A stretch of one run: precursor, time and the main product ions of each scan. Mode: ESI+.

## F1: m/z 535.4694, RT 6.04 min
[135.1199, 4];[189.1668, 4];[219.2121, 6];[281.2083, 6];[311.2581, 100];[337.2569, 8];[337.2801, 4];[425.3740, 4];[443.3853, 10];[443.4029, 4];[461.4066, 9];[475.2902, 6];[500.4442, 11];[517.4279, 82];[518.2366, 4]

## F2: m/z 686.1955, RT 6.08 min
[149.0231, 18];[205.0866, 7];[207.0312, 11];[223.0639, 17];[232.2026, 3];[266.9983, 18];[279.1613, 20];[281.0502, 45];[297.0843, 11];[341.0191, 5];[355.0720, 100];[371.1020, 68];[373.0823, 8];[391.2875, 55];[429.0916, 23];[441.3130, 4];[447.1077, 6];[527.4976, 13];[544.5040, 3];[545.4951, 13];[545.5253, 10];[545.5452, 3];[651.4933, 6];[668.5236, 9]

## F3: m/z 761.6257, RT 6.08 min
[184.0735, 24];[576.5098, 6];[703.5779, 100]

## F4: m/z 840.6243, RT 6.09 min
[184.0730, 10];[782.5709, 100];[840.6183, 25]

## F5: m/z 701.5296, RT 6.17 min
[184.0728, 100];[236.2381, 9];[237.2385, 4];[301.1403, 69];[423.3813, 26];[503.4951, 5];[520.5085, 5];[521.5126, 21];[539.5234, 5];[560.5123, 7];[683.5626, 59];[684.4869, 5]

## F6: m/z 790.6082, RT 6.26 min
[184.0726, 15];[605.5408, 6];[649.5143, 8];[732.5532, 100];[790.5989, 30]

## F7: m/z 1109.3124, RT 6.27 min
[184.0702, 11];[548.5054, 3];[549.4810, 3];[550.4955, 4];[695.4304, 4];[695.4707, 6];[695.4879, 4];[732.5489, 100];[754.5394, 62];[755.5433, 8];[758.5626, 7];[758.5842, 4];[1109.3221, 33]

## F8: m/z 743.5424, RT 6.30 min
[184.0732, 11];[431.1861, 2];[549.4756, 8];[563.5129, 3];[575.5054, 6];[600.5154, 2];[601.5043, 8];[601.5258, 2];[602.5200, 61];[612.2360, 3];[655.2850, 2];[725.6000, 2];[728.4806, 2];[732.5547, 15];[743.5374, 100]

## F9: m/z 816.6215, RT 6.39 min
[184.0735, 12];[758.5704, 100];[816.6256, 21]

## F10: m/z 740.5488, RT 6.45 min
[313.2743, 11];[599.5039, 100]

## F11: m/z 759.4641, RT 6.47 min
[86.0970, 4];[124.9995, 9];[184.0722, 100];[185.0749, 44];[757.1542, 15]

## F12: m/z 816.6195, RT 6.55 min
[184.0730, 11];[631.5670, 16];[758.5710, 100]

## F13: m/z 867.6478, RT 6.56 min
[184.0738, 18];[766.5424, 4];[784.5859, 78];[808.5826, 8];[809.5891, 100];[867.6450, 34]

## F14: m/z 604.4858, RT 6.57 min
[81.0701, 4];[119.0879, 4];[121.1045, 4];[131.0851, 4];[133.1003, 4];[135.1171, 3];[137.0597, 8];[171.1144, 4];[173.1365, 6];[175.1522, 6];[185.1349, 4];[187.1478, 5];[189.1649, 5];[191.1810, 6];[201.1592, 8];[203.1788, 8];[227.1843, 4];[267.2077, 8];[269.2269, 16];[283.2278, 100];[285.2111, 4];[285.2429, 69];[287.2356, 22];[288.2018, 4];[307.2263, 8];[334.2043, 16];[335.2644, 4];[337.2756, 56];[359.2459, 5];[361.2746, 55];[569.4306, 5];[569.4608, 53];[569.5125, 5];[586.5311, 4];[587.4658, 67];[602.5918, 4]

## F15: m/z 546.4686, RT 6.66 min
[69.0348, 3];[97.0282, 6];[115.0387, 24];[157.0490, 2];[175.0597, 28];[206.1909, 3];[337.2716, 1];[451.4182, 1];[464.4245, 1];[511.4390, 1];[528.5086, 5];[529.3778, 1];[529.4500, 4];[546.4682, 100]

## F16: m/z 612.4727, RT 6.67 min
[57.0742, 4];[139.0380, 20];[183.1370, 39];[195.1016, 37];[223.0967, 18];[251.0912, 7];[269.1045, 12];[279.1601, 26];[297.1797, 3];[435.3928, 4];[451.3995, 3];[457.0151, 3];[465.4020, 24];[487.0544, 8];[493.3925, 5];[500.2234, 4];[500.2468, 8];[531.4598, 8];[533.4573, 9];[539.3961, 12];[549.4509, 100];[556.2930, 5];[567.4607, 41];[577.4473, 17];[577.4989, 9];[595.4566, 35];[595.5328, 5];[595.5640, 7]

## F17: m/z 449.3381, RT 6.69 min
[59.0627, 36];[60.0687, 2];[147.1137, 2];[431.4206, 3];[449.3415, 100]

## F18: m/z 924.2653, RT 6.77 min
[121.0667, 1];[221.0824, 2];[266.9939, 3];[281.0497, 5];[295.1085, 1];[297.0814, 2];[326.9675, 1];[341.0226, 8];[355.0710, 24];[371.1002, 21];[429.0880, 18];[445.1219, 14];[503.1014, 3];[519.1271, 2];[577.1327, 1];[667.1873, 1];[671.6675, 2];[794.6694, 1];[809.5793, 1];[809.7279, 6];[827.7390, 3];[873.1972, 2];[889.2377, 9];[889.2838, 3];[924.2733, 100]

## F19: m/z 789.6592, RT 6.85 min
[184.0715, 25];[603.5388, 6];[604.5395, 59];[731.6048, 100]

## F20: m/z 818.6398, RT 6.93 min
[184.0726, 12];[633.5806, 5];[760.5861, 100];[818.6396, 26]

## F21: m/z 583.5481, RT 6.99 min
[237.2213, 4];[238.2247, 3];[283.2275, 3];[311.2580, 91];[312.2618, 94];[339.2897, 3];[340.2930, 5];[547.4722, 5];[548.4755, 100];[566.4872, 18]

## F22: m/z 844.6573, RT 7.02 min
[184.0722, 10];[786.6005, 100];[844.6539, 20]

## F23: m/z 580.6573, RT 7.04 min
[206.1876, 31];[207.1014, 6];[208.1152, 6];[208.2070, 7];[235.1046, 4];[253.1089, 4];[281.2147, 13];[282.2808, 5];[283.2271, 10];[301.1417, 28];[302.1299, 4];[302.1495, 14];[309.2424, 8];[311.2524, 6];[311.2623, 16];[313.2724, 5];[337.2701, 30];[339.2891, 27];[339.3062, 6];[451.3360, 6];[507.4004, 5];[516.5083, 5];[517.4537, 12];[517.4775, 10];[526.5485, 6];[532.5099, 4];[544.5129, 100];[545.4459, 17];[547.4692, 12];[562.4789, 6];[562.5130, 61];[562.5399, 32];[562.5911, 4];[563.4585, 19];[563.4916, 12];[563.5255, 20]

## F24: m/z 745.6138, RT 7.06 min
[184.0726, 3];[603.5353, 31];[604.5377, 100];[606.1490, 3]

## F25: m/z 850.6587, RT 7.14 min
[121.0640, 24];[184.0736, 4];[545.4628, 5];[549.4729, 4];[549.4989, 3];[551.4984, 11];[561.4539, 5];[563.4605, 7];[577.5168, 22];[577.5460, 3];[578.5186, 3];[579.5311, 3];[605.5481, 4];[615.6068, 5];[735.6591, 13];[747.4650, 3];[753.6746, 87];[763.6044, 4];[770.7058, 44];[790.5162, 11];[815.6599, 4];[833.6418, 9];[833.6768, 9];[850.6552, 100]

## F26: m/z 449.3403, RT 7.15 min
[59.0616, 39];[171.1496, 2];[449.3439, 100]

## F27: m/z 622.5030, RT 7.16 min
[263.2369, 2];[325.2335, 8];[337.2740, 2];[351.2531, 3];[353.2677, 4];[379.2834, 52];[381.3000, 6];[545.4545, 10];[587.4641, 2];[605.4788, 9];[622.5026, 100]

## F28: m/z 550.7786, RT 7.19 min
[97.1010, 3];[234.2185, 15];[235.2272, 26];[237.2371, 15];[264.2752, 5];[280.2520, 45];[532.4039, 31];[532.5129, 100];[532.5425, 23];[533.5297, 8];[534.5228, 15]

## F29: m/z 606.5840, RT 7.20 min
[208.1987, 6];[215.1815, 9];[232.2144, 12];[233.1914, 3];[248.2056, 6];[250.2109, 13];[308.2921, 14];[311.2768, 3];[313.2771, 10];[313.2909, 3];[339.2879, 18];[570.5132, 51];[570.5386, 42];[570.5664, 14];[571.4596, 64];[571.4855, 7];[573.4825, 40];[574.5137, 7];[588.5289, 100];[588.5574, 10];[589.4600, 10];[589.4898, 19];[589.5199, 29]

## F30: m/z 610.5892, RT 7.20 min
[59.0627, 11];[311.2571, 12];[312.2619, 20];[313.2639, 14];[337.2732, 10];[338.2777, 21];[339.2806, 17];[574.4927, 4];[575.4954, 100];[593.5054, 24]

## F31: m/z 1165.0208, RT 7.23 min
[574.5179, 100];[613.4812, 80];[1165.0116, 74]

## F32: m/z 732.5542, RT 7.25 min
[184.0732, 24];[591.5361, 88];[732.5597, 100]

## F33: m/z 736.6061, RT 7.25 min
[184.0731, 3];[185.0767, 1];[206.1900, 7];[234.2220, 13];[465.3361, 2];[547.4734, 2];[556.5478, 28];[574.5564, 5];[591.5414, 1];[595.5844, 4];[611.2598, 1];[718.5582, 1];[736.6056, 100]

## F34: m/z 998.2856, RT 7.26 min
[223.0613, 1];[266.9914, 1];[281.0487, 4];[297.0825, 1];[297.0897, 1];[341.0227, 4];[355.0708, 13];[371.0990, 15];[391.2821, 2];[429.0894, 12];[445.1211, 10];[503.1113, 8];[519.1484, 2];[573.4966, 1];[591.4746, 1];[593.1557, 1];[608.5223, 2];[725.1629, 4];[741.2036, 1];[782.5641, 2];[947.2274, 1];[963.2515, 14];[998.2881, 100]

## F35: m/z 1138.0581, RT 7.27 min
[574.5171, 56];[586.5176, 61];[1138.0480, 100]

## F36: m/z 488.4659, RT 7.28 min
[417.4459, 10];[435.4585, 17];[453.4345, 100];[471.4473, 12]

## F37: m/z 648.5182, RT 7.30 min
[93.0684, 1];[121.1008, 1];[161.1445, 1];[163.1452, 1];[177.1642, 1];[206.1947, 1];[237.2205, 2];[243.2111, 4];[261.2200, 5];[317.2452, 1];[351.2405, 1];[351.2546, 1];[353.2683, 21];[377.2693, 17];[379.2865, 3];[381.3228, 1];[405.2997, 1];[497.4305, 1];[507.5199, 5];[571.4658, 8];[599.5121, 1];[599.5259, 1];[613.4640, 1];[631.4889, 6];[631.5314, 2];[646.4373, 1];[648.5237, 100]

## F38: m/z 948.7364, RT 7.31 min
[121.0648, 13];[149.0260, 2];[391.2843, 5];[552.5323, 2];[695.6780, 11];[704.5839, 2];[713.6807, 11];[713.7115, 5];[774.6055, 3];[797.7293, 4];[808.5713, 2];[815.7259, 13];[815.7599, 3];[833.7089, 2];[833.7421, 3];[851.7491, 50];[868.7732, 43];[895.6906, 3];[913.7020, 2];[913.7551, 8];[931.5844, 5];[948.7363, 100]

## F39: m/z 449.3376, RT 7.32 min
[59.0615, 40];[449.3380, 100]

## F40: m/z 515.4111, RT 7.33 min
[81.0699, 3];[143.0161, 6];[149.1289, 3];[329.2170, 12];[443.4782, 3];[444.4700, 49];[462.4742, 33];[479.4810, 6];[480.4829, 100];[498.4988, 29];[515.4154, 32]

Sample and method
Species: Aedes albopictus
Sample: method: QTOF positive mode; time: 11 days post-oviposition; material: eggs; treatment: short day photoperiod (8h light:16h dark), diapause
Data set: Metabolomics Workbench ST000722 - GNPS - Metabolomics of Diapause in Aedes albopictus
